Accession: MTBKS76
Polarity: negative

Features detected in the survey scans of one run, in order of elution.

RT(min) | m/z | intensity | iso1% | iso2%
46.44 | 867.389 | 6.9e3 | 44 | -
46.44 | 663.324 | 4.6e3 | 39 | -
46.53 | 641.252 | 4.2e3 | 39 | -
46.53 | 683.140 | 2.2e3 | - | -
46.57 | 327.218 | 4.2e3 | - | -
46.57 | 499.125 | 2.4e3 | - | -
46.62 | 595.147 | 1.2e4 | 31 | 8
46.66 | 615.173 | 2.6e3 | - | -
46.70 | 671.200 | 2.8e3 | - | -
46.79 | 658.209 | 3.1e3 | - | -
46.83 | 1019.547 | 2.9e3 | 54 | -
46.88 | 867.389 | 8.9e3 | 42 | 13
46.88 | 350.917 | 2.7e3 | - | -
46.92 | 1065.516 | 7.0e3 | 53 | 22
46.92 | 893.218 | 4.6e3 | 57 | -
46.97 | 616.292 | 4.2e3 | 31 | -
47.01 | 524.244 | 1.7e4 | 23 | -
47.01 | 1017.533 | 3.8e3 | 60 | -
47.01 | 546.227 | 2.5e3 | - | -
47.06 | 1093.512 | 2.8e3 | 47 | 21
47.19 | 717.184 | 3.6e3 | 31 | -
47.19 | 742.380 | 3.2e3 | - | -
47.19 | 661.405 | 3.1e3 | - | -
47.23 | 827.394 | 4.3e3 | 35 | -
47.27 | 867.389 | 6.8e3 | 39 | 11
47.32 | 528.171 | 3.6e3 | 26 | -
47.36 | 649.367 | 2.4e3 | - | -
47.40 | 322.123 | 2.3e3 | - | -
47.49 | 639.236 | 1.1e4 | 35 | 5
47.49 | 685.242 | 8.3e3 | 38 | -
47.49 | 162.954 | 5.3e3 | - | -
47.53 | 566.039 | 1.7e4 | 22 | 3
47.53 | 718.021 | 1.1e4 | 33 | 67
47.53 | 520.033 | 1.0e4 | 21 | -
47.53 | 249.026 | 7.5e3 | 19 | -
47.53 | 309.041 | 7.4e3 | 20 | -
47.53 | 454.061 | 6.7e3 | 21 | -
47.53 | 740.003 | 5.5e3 | 30 | 54
47.53 | 436.050 | 5.4e3 | 24 | -
47.53 | 588.021 | 4.9e3 | 23 | -
47.53 | 847.163 | 4.9e3 | 36 | -
47.53 | 534.028 | 3.8e3 | - | -
47.53 | 222.956 | 3.4e3 | - | -
47.53 | 410.071 | 3.2e3 | - | -
47.53 | 166.018 | 2.9e3 | - | -
47.53 | 641.255 | 2.3e3 | 42 | -
47.53 | 589.194 | 2.2e3 | - | -
47.53 | 628.010 | 2.2e3 | - | -
47.57 | 555.094 | 2.6e3 | 37 | -
47.57 | 681.148 | 2.2e3 | - | -
47.60 | 570.070 | 4.8e3 | - | -
47.60 | 616.292 | 2.8e3 | - | -
47.60 | 388.050 | 2.3e3 | - | -
47.69 | 590.055 | 5.2e3 | - | -
47.74 | 855.313 | 1.0e4 | 52 | 24
47.74 | 979.444 | 3.1e3 | 48 | -
47.74 | 887.303 | 2.4e3 | 31 | -
47.78 | 462.911 | 5.6e3 | - | -
47.78 | 533.168 | 2.3e3 | - | -
47.87 | 727.384 | 7.0e3 | - | -
47.87 | 951.521 | 2.2e3 | - | -
47.92 | 1121.507 | 2.9e3 | 57 | -
47.92 | 1167.511 | 2.4e3 | - | -
47.96 | 472.144 | 4.7e3 | 26 | -
48.01 | 728.387 | 2.6e3 | - | -
48.05 | 660.400 | 1.7e4 | - | -
48.14 | 349.106 | 6.1e3 | - | -
48.14 | 1302.599 | 3.1e3 | 61 | -
48.14 | 1021.303 | 2.7e3 | 53 | -
48.18 | 598.282 | 1.1e4 | 31 | -
48.28 | 380.129 | 4.5e3 | 20 | -
48.28 | 703.320 | 3.4e3 | 44 | -
48.32 | 440.929 | 3.2e3 | 21 | -
48.32 | 707.352 | 2.4e3 | - | -
48.37 | 951.520 | 2.8e3 | 56 | -
48.37 | 639.174 | 2.2e3 | - | -
48.41 | 867.390 | 6.0e3 | 53 | -
48.50 | 953.393 | 3.1e3 | 55 | -
48.55 | 579.152 | 8.8e3 | 34 | -
48.55 | 460.914 | 4.2e3 | 18 | -
48.69 | 207.060 | 6.0e3 | - | -
48.69 | 716.525 | 2.2e3 | - | -
48.74 | 619.423 | 2.2e3 | 40 | -
48.82 | 639.236 | 3.7e3 | 39 | -
48.82 | 685.242 | 2.7e3 | 29 | -
48.94 | 681.147 | 7.3e3 | - | -
48.94 | 659.143 | 6.2e3 | - | -
48.97 | 407.036 | 9.2e3 | - | -
48.97 | 453.042 | 5.7e3 | - | -
48.97 | 472.144 | 2.2e3 | - | -
49.00 | 559.019 | 2.7e4 | 24 | 60
49.00 | 515.010 | 1.5e4 | - | -
49.00 | 885.459 | 1.4e4 | 38 | -
49.00 | 447.025 | 1.1e4 | - | -
49.00 | 151.003 | 7.6e3 | - | -
49.00 | 652.198 | 7.3e3 | - | -
49.02 | 513.013 | 2.2e4 | - | -
49.02 | 401.019 | 2.0e4 | - | -
49.02 | 1102.393 | 6.5e3 | - | -
49.02 | 688.054 | 5.3e3 | - | -
49.02 | 274.069 | 4.0e3 | - | -
49.05 | 785.081 | 1.2e4 | - | -
49.08 | 350.987 | 1.8e4 | - | -
49.08 | 624.061 | 1.2e4 | - | -
49.08 | 633.100 | 1.2e4 | - | -
49.13 | 859.165 | 1.9e4 | - | -
49.13 | 307.038 | 1.5e4 | - | -
49.16 | 839.186 | 2.5e4 | - | -
49.16 | 271.036 | 1.4e4 | - | -
49.19 | 897.125 | 2.4e4 | - | -
49.22 | 543.160 | 2.2e4 | - | -
49.22 | 317.083 | 1.9e4 | - | -
49.22 | 543.191 | 1.4e4 | - | -
49.24 | 854.152 | 2.4e4 | - | -
49.24 | 271.050 | 2.1e4 | - | -
49.24 | 271.054 | 2.0e4 | - | -
49.27 | 816.251 | 1.9e4 | - | -
49.27 | 271.085 | 1.4e4 | - | -
49.33 | 815.121 | 2.5e4 | - | -
49.36 | 543.102 | 2.7e4 | - | -
49.38 | 970.715 | 1.9e4 | - | -
49.41 | 680.168 | 2.6e4 | - | -
49.41 | 870.120 | 2.4e4 | - | -
49.41 | 271.070 | 1.9e4 | - | -
49.41 | 567.117 | 1.8e4 | - | -
49.44 | 895.125 | 2.3e4 | - | -
49.47 | 869.119 | 2.4e4 | - | -
49.47 | 767.094 | 1.8e4 | - | -
49.52 | 350.987 | 1.2e4 | - | -
49.52 | 541.114 | 1.0e4 | - | -
49.55 | 513.013 | 2.5e4 | - | -
49.55 | 515.010 | 1.9e4 | - | -
49.55 | 401.019 | 1.8e4 | - | -
49.55 | 561.015 | 1.4e4 | - | -
49.58 | 559.018 | 2.4e4 | - | -
49.58 | 688.159 | 1.6e4 | - | -
49.58 | 407.036 | 1.0e4 | - | -
49.61 | 453.042 | 5.9e3 | - | -
49.63 | 665.340 | 8.1e3 | - | -
49.63 | 1049.293 | 4.0e3 | - | -
49.77 | 619.422 | 2.9e3 | - | -
49.81 | 660.399 | 1.4e4 | - | -
49.81 | 207.060 | 5.5e3 | - | -
49.81 | 462.911 | 5.4e3 | 17 | 41
49.81 | 865.300 | 3.9e3 | - | -
49.81 | 1099.683 | 3.7e3 | 62 | -
49.81 | 592.051 | 2.9e3 | - | -
49.81 | 835.357 | 2.8e3 | - | -
49.84 | 220.959 | 1.4e4 | - | -
49.84 | 160.957 | 6.6e3 | - | -
49.84 | 590.054 | 4.4e3 | - | -
49.84 | 329.234 | 4.2e3 | - | -
49.84 | 528.170 | 2.8e3 | 33 | -
49.84 | 484.078 | 2.3e3 | - | -
49.88 | 218.962 | 2.2e4 | - | -
49.88 | 416.090 | 1.1e4 | 21 | -
49.88 | 727.383 | 5.0e3 | 40 | -
49.88 | 380.129 | 3.9e3 | - | -
49.88 | 668.253 | 2.5e3 | - | -
49.92 | 348.920 | 3.4e3 | - | -
49.92 | 440.929 | 2.7e3 | - | -
49.92 | 716.524 | 2.7e3 | 42 | -
49.92 | 661.405 | 2.6e3 | - | -
49.92 | 742.540 | 2.4e3 | 38 | -
49.95 | 394.108 | 7.2e3 | 21 | -
49.95 | 568.072 | 5.6e3 | - | -
49.95 | 697.213 | 4.4e3 | - | -
49.95 | 460.914 | 3.9e3 | 23 | -
49.95 | 833.360 | 3.7e3 | 48 | -
49.95 | 304.113 | 2.8e3 | - | -
49.99 | 207.060 | 5.5e3 | - | -
49.99 | 356.934 | 2.6e3 | - | -
49.99 | 993.400 | 2.1e3 | - | -
50.02 | 953.390 | 3.9e3 | 38 | -
50.02 | 431.030 | 3.8e3 | - | -
50.02 | 1148.699 | 2.7e3 | - | -
50.02 | 437.047 | 2.5e3 | - | -
50.06 | 100.358 | 5.0e3 | - | -
50.06 | 543.024 | 4.0e3 | 31 | 78
50.06 | 589.029 | 3.1e3 | - | -
50.06 | 286.048 | 2.8e3 | - | -
50.06 | 717.144 | 2.1e3 | - | -
50.09 | 603.151 | 2.3e4 | 36 | 6
50.09 | 369.059 | 1.5e4 | 17 | -
50.09 | 415.065 | 1.3e4 | 17 | -
50.09 | 650.182 | 1.2e4 | 38 | -
50.09 | 150.536 | 1.2e4 | 13 | -
50.09 | 521.041 | 9.9e3 | 21 | 67
50.09 | 1041.643 | 2.5e3 | - | -
50.09 | 1213.677 | 2.5e3 | - | -
50.12 | 718.169 | 2.3e3 | - | -
50.15 | 135.531 | 2.7e4 | - | -
50.15 | 609.118 | 2.3e3 | - | -
50.21 | 472.144 | 4.8e3 | - | -
50.24 | 570.069 | 4.7e3 | - | -
50.24 | 1371.753 | 4.4e3 | - | -
50.24 | 438.932 | 2.6e3 | - | -
50.29 | 350.917 | 3.1e3 | - | -
50.32 | 1372.750 | 5.4e3 | - | -
50.32 | 887.464 | 2.3e3 | - | -
